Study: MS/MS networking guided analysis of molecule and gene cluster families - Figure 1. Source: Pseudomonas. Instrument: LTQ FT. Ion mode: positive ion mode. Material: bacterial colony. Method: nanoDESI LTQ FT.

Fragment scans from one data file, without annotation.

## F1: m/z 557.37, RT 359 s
539.2819:100
538.3130:83
540.2691:78
425.3256:22
514.3124:21
513.2993:20
512.1841:19
424.2422:18
360.2921:18
541.2601:18
244.0871:17
443.3716:17
385.0883:17
411.2725:16
410.2772:16
522.3941:16
442.3033:16
427.2955:16
441.3773:16
439.3542:15
343.2606:15
428.3545:15

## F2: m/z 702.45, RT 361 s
683.4652:100
684.3108:75
685.3950:50
657.2360:28
573.3685:22
658.3282:19
586.2905:18
572.4240:17
686.4448:16
666.4637:15
589.4521:15
527.3756:14
554.7235:13
665.4206:13
574.3503:13
539.5533:13
571.4457:12
556.4833:12
582.3661:12
473.4963:12
642.4141:12
626.4286:11

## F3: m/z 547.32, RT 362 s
415.1341:100
529.2782:36
416.1685:34
528.2617:27
530.2894:16
397.3135:7
419.2918:6
538.0637:6
399.2952:6
418.2388:5
510.3845:5
208.1692:5
400.2650:5
295.1522:5
433.2929:5
503.2184:5
417.2070:5
435.2069:4
398.3925:4
332.2414:4
367.1031:4
511.3783:4

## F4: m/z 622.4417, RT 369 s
414.4656:100
604.3347:87
413.4378:48
603.3417:36
605.3410:36
508.3731:23
578.3625:20
524.5536:20
523.6857:16
577.3536:16
208.2629:15
551.3630:14
460.3158:13
406.2728:13
422.5121:12
507.4315:12
594.5236:12
493.2669:12
506.4525:11
586.2380:11
415.3990:11
494.1974:10

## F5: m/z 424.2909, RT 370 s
148.0783:100
246.2817:95
232.1522:84
248.2867:64
406.3633:50
247.2821:26
380.3517:26
396.2711:22
407.3479:21
378.2802:20
327.3411:16
149.1291:14
233.2297:14
270.1088:14
234.1751:13
296.3006:12
379.3386:9
268.0991:9
304.3585:8
397.3996:8
309.3228:8
284.2397:7

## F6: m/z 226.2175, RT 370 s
208.2021:100
98.0117:90
99.0882:7
81.0472:4

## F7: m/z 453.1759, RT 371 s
435.3394:100
434.2101:80
208.2363:59
436.2718:39
324.3045:20
339.2866:18
437.1719:18
443.6943:18
408.2524:16
432.1196:16
326.2109:15
338.1024:15
442.9199:14
340.3156:13
292.3044:13
409.2417:12
410.2828:12
298.3099:12
406.4240:12
362.2802:11
424.4897:11
306.2301:11

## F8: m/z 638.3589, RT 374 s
422.3642:100
620.3446:83
246.2933:45
316.3087:45
423.3642:44
208.2559:37
621.3452:36
594.3821:35
324.3108:34
460.3176:30
429.4297:29
424.3842:27
408.3354:25
378.2831:25
417.2463:20
619.2880:19
325.2973:19
610.4150:17
379.3043:15
330.3012:15
409.3476:14
523.3053:14

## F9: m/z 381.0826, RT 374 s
363.2907:100
362.2428:32
364.2924:18
283.0815:10
249.2195:9
371.2180:8
224.1577:8
371.9952:7
310.2425:7
344.2553:6
206.0461:6
345.3779:6
269.2816:6
156.2025:6
346.3370:5
365.1918:5
351.4355:5
151.1981:5
332.3640:4
203.9607:4
335.1134:4
201.0076:4

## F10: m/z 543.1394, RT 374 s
524.3849:100
525.2272:77
381.1434:32
526.1940:31
523.4957:24
498.3761:21
414.2586:17
415.2580:17
499.3703:13
429.3681:13
410.2204:12
427.3214:12
310.1028:11
411.1526:11
396.1796:11
428.3297:11
507.3249:11
422.2944:10
430.2605:10
301.2732:10
397.2936:9
533.7707:9

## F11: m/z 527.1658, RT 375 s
365.1283:100
347.1478:85
467.1799:51
509.2169:31
348.2138:11
366.2370:11
510.2289:8
468.1957:8
508.2088:5
305.2640:4
203.1964:4
407.1800:3
185.1625:3

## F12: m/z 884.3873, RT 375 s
840.2833:100
586.2217:28
528.3848:21
866.4448:5
865.3539:5
798.3402:4
486.2897:3

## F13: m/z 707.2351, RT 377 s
365.1928:100
689.2896:38
688.3828:27
690.3054:18
687.4678:18
592.3911:10
662.3542:9
646.2573:9
544.2609:9
591.3003:7
574.4696:7
663.3646:7
526.2728:6
579.3700:5
671.3126:5
676.1182:5
578.3488:4
697.2582:4
512.2388:4
635.4861:4
543.1223:4
576.5193:4

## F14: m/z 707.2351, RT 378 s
686.3514:100
685.3575:66
687.2794:65
591.3149:59
621.4037:33
543.2770:30
592.4399:26
645.3208:23
589.3116:22
660.3448:21
659.3091:20
575.2571:18
688.3076:18
576.2722:17
588.4133:15
590.2941:15
668.1490:13
573.2636:13
574.3145:12
661.3572:11
525.3489:10
541.3833:10

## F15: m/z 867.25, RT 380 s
807.2771:100
822.3517:63
705.1432:62
849.4529:52
848.4392:50
808.3429:41
823.4897:28
850.4697:27
706.3383:26
543.3586:22
847.3805:21
687.2284:21
835.8979:17
525.1514:15
755.0953:14
524.1853:13
738.5660:12
568.4243:11
839.8021:10
452.3152:10
671.5699:9
750.5393:9

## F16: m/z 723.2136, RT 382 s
705.3337:100
706.3640:81
704.3732:72
680.4408:33
381.2268:30
527.0684:26
707.4520:20
607.2544:18
637.2552:18
595.2275:17
679.3669:17
678.2856:16
659.9805:16
511.2767:15
513.7069:15
609.3449:14
593.3336:14
548.3744:13
633.2836:13
592.4208:12
405.3729:12
608.5516:12

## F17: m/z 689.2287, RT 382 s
527.1436:100
509.2007:70
629.2245:56
347.1337:31
365.1423:25
528.1880:15
671.2797:15
630.2326:14
510.2947:11
672.2848:6
569.2631:5
670.4597:5
348.2364:4
467.3257:4

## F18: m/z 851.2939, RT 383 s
689.2683:100
791.2721:85
527.2552:66
509.1872:59
671.2892:58
792.2531:37
690.2615:36
672.3569:25
528.2468:17
347.2102:16
510.1599:14
833.3342:13
731.2472:10
629.2906:9
365.1807:8
834.3362:7
467.2292:7
732.3606:4
348.2525:3
630.3024:3

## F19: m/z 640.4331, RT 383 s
621.3812:100
423.3475:69
622.3238:62
595.4036:35
422.4119:32
424.3882:30
246.2487:26
461.3527:26
379.3603:23
247.2622:23
623.2867:22
208.1853:22
317.3264:21
409.2448:21
596.3398:20
324.3102:19
511.3630:17
425.3568:17
524.3822:17
593.3571:17
408.2942:16
611.3809:14

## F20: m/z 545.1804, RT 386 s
365.0659:100
527.2192:82
526.2782:65
528.2372:30
434.2076:22
500.2686:22
430.3709:19
536.0809:17
529.1737:16
381.2587:16
534.9937:14
399.2904:13
383.2175:12
350.1949:12
525.6144:12
413.2626:11
417.2601:11
398.1385:11
397.1660:10
428.5229:10
416.3264:10
427.3905:10

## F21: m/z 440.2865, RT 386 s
312.1842:100
224.2296:21
422.2952:19
421.2035:4
423.2422:4

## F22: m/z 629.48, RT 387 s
422.3263:100
532.4405:31
423.4413:18
413.4599:14
611.3392:12
533.4844:10
208.2290:10
610.3461:10
612.2960:8
414.3939:5
404.3684:4
394.3564:4
274.3035:4
586.5735:4

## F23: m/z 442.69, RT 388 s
420.8279:100
364.2856:25
313.2103:24
424.3143:23
425.3125:13
312.2648:13
393.3813:12
423.3224:6
314.2565:6
407.2873:5
386.2115:5
225.2120:4
384.4580:3

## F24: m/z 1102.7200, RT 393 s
704.4606:100
989.5242:72
990.5795:31
705.4852:21
591.4430:15
621.5000:13
974.5065:13
1085.5968:12
1084.6212:12
943.5754:11
819.4785:8
876.5239:7
478.3536:7
802.4987:6
508.4050:6
858.4785:5
944.6216:5
956.5173:4
975.5884:4
971.5391:4
592.4354:4
830.4968:3

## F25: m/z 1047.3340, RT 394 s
1029.4563:100
543.1225:88
1028.3790:35
1030.4977:26
1002.3499:24
932.3302:22
704.6062:22
616.3702:20
1010.3695:19
592.4092:15
591.3464:15
997.0645:13
689.2335:13
794.6824:13
765.8472:12
839.8429:11
810.0890:10
903.8669:9
897.4696:9
863.1902:9
986.1243:9
949.6292:9

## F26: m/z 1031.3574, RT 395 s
970.2350:100
868.2546:27
971.2517:25
527.2511:12
850.2932:12
1012.3741:9
972.4127:9
705.2100:8
987.4370:8
867.1390:8
1013.4327:6
869.2604:6
706.3334:6
918.5918:6
707.5229:5
1029.4413:4
1014.4910:4
870.2709:4
849.4076:4
910.4364:4
986.6166:3

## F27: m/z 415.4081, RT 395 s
178.1464:100
206.2133:46
370.4178:30
394.2672:14
396.3770:14
395.2445:13
262.3179:9
284.2430:9
316.3337:8
384.4417:7
286.2892:7
330.3979:6
368.4012:5
232.2712:5
283.3002:5
297.2021:4
299.1504:4
270.3337:4
234.2809:3
184.1859:3
260.3051:3
285.3039:3

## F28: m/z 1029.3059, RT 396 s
969.1827:100
867.2194:42
970.2158:39
705.2262:14
849.1957:14
868.2809:12
1011.2773:12
909.3903:8
1010.5067:6
543.1498:4
687.3178:4
807.2429:4
1027.7400:3

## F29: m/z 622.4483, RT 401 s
605.3379:100
606.2289:71
607.2556:33
579.4721:28
508.2531:26
423.3143:20
552.3412:20
495.2623:17
588.3447:15
510.3735:14
461.3022:13
494.2467:11
407.2659:11
422.4535:11
492.3441:11
406.3268:10
509.3087:10
490.3107:10
526.3363:10
595.4996:9
476.2716:9
442.2398:9

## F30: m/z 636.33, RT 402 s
617.2966:100
591.3429:86
618.2935:85
619.3495:37
507.4200:29
429.4756:28
520.4319:27
592.2388:27
538.4321:22
522.3091:22
564.4564:21
473.2426:21
573.3702:16
506.3100:15
599.2872:15
489.4563:14
472.4100:14
488.3165:13
590.3955:13
560.3302:12
537.4971:12
515.2582:12

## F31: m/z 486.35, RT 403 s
208.2542:100
224.2424:23
468.3450:20
469.2509:16
467.2435:14
397.3417:7
441.2772:6
365.3076:5
442.2243:4
356.3220:4
470.3372:4
369.3278:4
355.3000:3
206.1945:3
225.1833:3

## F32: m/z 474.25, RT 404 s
456.2817:100
455.2891:67
457.2398:31
208.2640:23
429.2856:23
430.3378:15
359.3002:14
245.1109:14
360.1992:13
326.1631:12
346.3230:12
244.1590:11
327.2278:11
248.3073:11
361.2971:10
438.2603:10
224.1378:10
464.4196:10
437.0807:9
358.3494:9
357.3253:9
399.1396:9

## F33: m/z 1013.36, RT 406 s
953.2213:100
851.2438:92
689.2267:66
833.2899:53
671.2578:43
954.2306:37
509.2255:37
852.2516:28
527.2148:23
893.2180:17
690.2265:15
834.2805:15
672.3584:10
347.1936:9
995.4098:9
791.2573:8
629.2700:7
510.3139:6
994.7288:6
894.3489:6
528.2090:4
996.3564:4

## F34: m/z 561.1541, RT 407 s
503.4497:100
542.2770:86
543.2638:62
446.8092:26
544.3976:20
445.1663:19
516.4594:15
414.2364:13
480.1166:13
496.7488:12
530.2512:12
397.2533:12
481.0048:12
432.2202:11
429.4005:11
500.3320:11
431.2763:10
524.1667:10
551.4732:9
471.1984:8
488.1076:8
428.4652:8

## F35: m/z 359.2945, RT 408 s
211.0518:100
340.1697:67
245.2199:56
341.1662:51
183.1898:41
342.1819:39
263.2938:37
147.1180:20
227.1908:18
244.2925:16
284.1642:14
343.2549:14
243.2912:14
230.2176:13
175.1255:12
269.2120:11
324.2635:11
298.3136:9
212.1922:8
301.2319:8
268.2758:8
259.2142:8

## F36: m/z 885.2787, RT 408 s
586.2250:100
842.2878:88
841.2998:54
840.3201:53
587.3317:17
843.2842:16
868.2206:14
866.4523:13
869.3749:12
530.2854:12
528.2897:11
543.1995:11
867.3571:9
486.3794:9
588.3381:9
529.3655:8
784.2931:7
544.1163:7
689.2717:5
572.3735:5
734.7064:5
812.0504:4

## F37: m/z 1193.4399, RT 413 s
1132.3030:100
1133.2700:38
1030.2684:38
868.2521:20
1072.2660:19
1131.4938:16
1012.2614:16
1029.4766:15
689.3824:10
867.2515:10
1031.3627:10
1011.1730:7
869.4172:7
1174.4735:6
1134.3307:6
1073.2805:6
1013.1033:5
850.2123:5
1175.3936:4
705.2822:4
1071.3687:4
849.1823:3

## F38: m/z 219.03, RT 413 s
200.1395:100
201.1781:49
173.1157:14
202.1452:7
155.0773:6
145.1586:6
144.1211:6
106.9740:5
174.0544:5
125.1223:4
159.0526:4
209.1505:4
178.1645:4
126.0460:3

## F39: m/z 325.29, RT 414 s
229.1398:100
306.1661:91
118.0635:91
316.7299:75
307.1390:69
308.1235:69
211.1161:39
195.1623:32
208.1940:31
279.3489:22
227.1496:22
196.1731:21
213.1160:20
280.2141:19
156.2057:18
235.1064:18
260.2625:18
209.1975:15
296.2340:14
236.1979:14
166.1408:13
282.0635:12

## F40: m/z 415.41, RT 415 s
208.2122:100
318.3406:69
224.1910:39
398.3156:31
397.2208:30
396.2224:27
286.2772:17
372.4026:14
288.3194:13
371.4543:10
244.1763:10
399.4055:10
301.3268:9
302.2023:9
227.1263:8
284.1332:8
287.2310:8
229.1845:8
326.2030:7
245.1217:7
393.4646:7
299.2610:7

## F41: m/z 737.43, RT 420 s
719.3020:100
718.3295:87
720.3385:54
692.4186:21
622.3795:20
693.4189:19
621.3373:18
608.3256:18
701.2776:15
591.3444:14
575.4022:14
527.2645:14
609.3491:13
675.5085:12
647.3817:11
604.5707:11
694.3329:11
677.2727:10
616.1836:10
640.4080:10
700.2417:9
395.1001:9

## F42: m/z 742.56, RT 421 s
527.2267:100
724.3721:68
723.3260:44
725.3876:40
698.3018:16
486.3420:15
726.4425:14
487.2841:13
529.3430:13
239.0443:12
613.2729:11
626.2692:11
678.5392:11
706.3839:10
697.3705:10
614.2955:9
627.2675:9
628.2676:9
699.4127:9
610.3452:9
609.2802:8
707.4191:8

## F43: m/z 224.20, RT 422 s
96.0185:100
206.2143:87
205.2605:17
180.1676:5
124.1187:3

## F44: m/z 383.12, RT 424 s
203.1012:100
364.1728:30
365.1434:28
268.1071:27
366.1884:17
251.1990:13
270.2878:7
156.1347:6
347.3139:6
215.2125:5
339.3122:5
286.2340:5
372.7028:5
367.2615:4
269.1106:4
255.2858:4
252.2176:4
235.2303:4
229.1582:4
204.1863:4
319.1898:4
346.2564:3

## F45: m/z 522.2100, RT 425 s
504.2343:100
503.2685:87
505.1982:49
407.3046:28
350.2234:28
393.3407:20
477.2524:17
478.3483:17
410.2090:16
512.0493:14
406.2713:12
450.2957:11
394.3749:11
506.2350:11
479.4103:11
486.2838:10
180.0298:10
485.4373:10
409.4225:10
451.3892:10
392.2889:10
408.2638:9

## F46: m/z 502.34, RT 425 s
224.1814:100
484.2838:60
483.2786:38
485.3149:37
365.1749:20
429.2659:20
298.2181:17
385.2679:17
486.3428:12
388.3172:9
226.1257:8
457.3171:8
206.2158:8
493.0686:7
158.8622:7
430.3224:7
381.1497:7
458.3547:6
370.2252:6
466.4333:6
208.2461:6
492.1025:6

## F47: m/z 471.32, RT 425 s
224.2293:100
453.2988:67
427.3492:30
454.3042:27
452.3989:26
435.2471:14
244.2369:12
461.9813:9
343.3373:9
256.1987:8
358.2329:7
208.1560:6
325.2904:6
342.2425:6
355.2279:6
226.1866:5
229.1818:5
255.0788:5
372.4407:5
410.3695:5
354.2849:5
356.3603:5

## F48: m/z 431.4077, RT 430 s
413.4027:100
303.2776:71
412.2709:18
414.3895:16
260.1019:10
304.2067:8
206.1780:7
387.3731:6
299.3439:6
388.4727:5
316.3102:5
386.3396:4
395.1877:4
422.0099:4
286.2817:3
370.2317:3
246.2081:3

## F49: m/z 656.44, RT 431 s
638.3510:100
637.3495:56
527.2604:44
639.4064:40
611.2590:20
526.3372:14
528.2828:12
522.2664:11
612.2310:11
457.3148:10
629.5063:10
427.3473:10
509.3814:9
621.4330:9
541.4084:9
620.3947:8
542.2275:8
619.4098:8
566.2401:8
540.3317:7
523.2922:7
640.3158:6

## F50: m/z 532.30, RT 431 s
513.2554:100
514.2860:78
515.2927:57
415.2866:53
418.3252:25
414.4796:22
416.2556:20
403.2574:19
487.3340:17
401.1908:16
206.2597:16
351.2593:14
522.6437:14
189.9639:14
496.3516:12
516.3029:12
417.3003:12
385.2689:12
400.2580:11
381.1639:11
303.3068:11
288.2969:10

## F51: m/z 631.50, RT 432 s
423.4380:100
613.3171:73
612.3438:62
422.3311:48
614.3253:43
533.3942:43
424.3868:26
587.3898:24
534.3925:22
414.4656:21
494.2611:15
615.3710:15
586.3877:14
387.2717:12
413.4866:12
516.2842:12
513.3722:11
532.3488:11
541.2455:11
493.2551:11
502.3881:10
466.3778:10

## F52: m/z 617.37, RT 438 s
411.4499:100
409.4322:76
410.4331:29
413.4738:12
412.4829:7
328.3610:5
519.4687:5
599.5612:5
314.3460:4
598.3241:3
600.4493:3
381.4359:3

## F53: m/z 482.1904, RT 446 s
464.2538:100
463.2519:75
465.3505:40
437.3071:30
353.2501:22
438.3312:19
366.1938:16
352.2972:15
354.2619:15
367.2618:15
369.1968:13
446.2156:12
349.3101:12
208.1807:11
421.2962:11
348.3732:11
424.2080:10
301.2272:10
319.2601:10
378.3692:10
368.2642:10
334.3673:9

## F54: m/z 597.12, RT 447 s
255.1723:100
579.2973:88
578.2104:71
580.3246:39
272.2549:30
587.1110:29
368.3182:28
552.2774:27
468.2403:22
515.1608:20
481.2877:19
553.3597:18
482.2905:16
507.3460:13
434.1205:12
410.3623:12
435.4233:12
483.3291:12
566.4567:11
560.3466:11
465.2986:10
562.3349:10

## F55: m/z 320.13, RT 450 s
310.0125:100
301.1862:95
257.3088:77
261.1069:54
302.1502:53
273.0262:37
303.1232:37
187.1816:37
278.0562:35
310.7848:32
204.2266:26
279.0497:25
259.2890:25
191.1059:23
276.2107:21
274.9446:20
253.0151:20
225.2396:19
277.0577:19
206.2357:15
251.0658:15
296.0053:15

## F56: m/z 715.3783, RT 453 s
437.2160:100
670.3580:38
668.9778:22
438.2062:16
671.4349:12
696.6921:11
646.9496:10
668.0612:9
572.5001:8
695.8927:6
694.9923:6
299.0671:6
697.5050:6
698.2025:5
300.1383:4
645.8976:4
578.9072:4
691.4772:3
690.7239:3
590.5732:3
647.8915:3
585.2072:3

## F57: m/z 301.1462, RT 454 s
283.1406:100
232.9712:65
245.1459:63
282.2744:34
232.2581:27
254.9786:22
229.0954:19
272.3185:18
246.2840:17
291.7545:15
165.0231:14
163.9868:14
211.2531:12
270.3007:12
283.9587:11
258.9644:11
240.9971:11
265.1827:10
259.9951:9
244.0780:9
109.9668:8
254.0853:8

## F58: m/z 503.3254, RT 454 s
486.2273:100
371.2173:99
415.2753:97
458.9487:89
454.4167:80
487.3467:78
453.2158:62
435.2801:58
485.3513:56
456.7072:53
482.9402:45
224.2501:45
475.5787:45
492.6903:43
476.3291:40
495.7239:40
434.4778:39
467.2187:39
358.7501:38
442.2022:38
381.0388:37
281.0362:36

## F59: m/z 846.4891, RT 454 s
830.6595:100
578.5038:37
829.6547:35
575.4451:32
828.5605:32
603.6290:31
589.5490:20
827.8151:20
574.6203:18
605.6038:18
592.5862:17
591.6652:17
546.9260:17
606.5216:17
559.4719:16
563.6075:16
604.5207:16
577.4758:16
617.5077:16
733.6764:16
639.6490:14
831.6992:14

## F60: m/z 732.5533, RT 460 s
713.5735:100
714.6034:100
715.6506:42
696.5431:15
687.5627:12
686.5606:11
591.5530:10
685.5032:8
695.4864:8
587.3845:8
491.3848:8
689.5361:7
688.5674:7
601.5137:7
503.4855:7
697.6130:6
631.3826:6
547.4456:6
701.5735:6
599.3275:6
629.6064:5
461.4782:5

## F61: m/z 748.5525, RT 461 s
729.5189:100
730.4663:67
701.5452:26
703.4377:20
731.4546:18
704.5841:14
687.0784:13
685.3236:12
711.4910:11
405.4296:11
607.7462:10
587.4395:10
606.6500:10
517.8876:9
712.6283:9
717.3683:9
575.2957:8
617.4907:8
461.1279:8
545.4044:8
505.2221:8
647.6670:7

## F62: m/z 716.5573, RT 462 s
698.5060:100
699.4895:85
700.6300:65
681.4990:19
472.2527:18
671.5222:17
654.4550:16
518.4829:15
688.0432:14
616.4538:14
682.3234:13
680.4298:12
586.3705:12
673.6350:11
707.7495:11
664.3306:11
461.3486:10
515.3411:10
663.4120:10
665.5166:9
672.7104:9
406.1984:9

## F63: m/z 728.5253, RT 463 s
685.7712:100
711.4525:21
606.0798:20
587.5370:15
684.2994:12
281.0336:12
709.3926:10
667.5704:10
461.0520:10
704.5789:6
604.6327:3
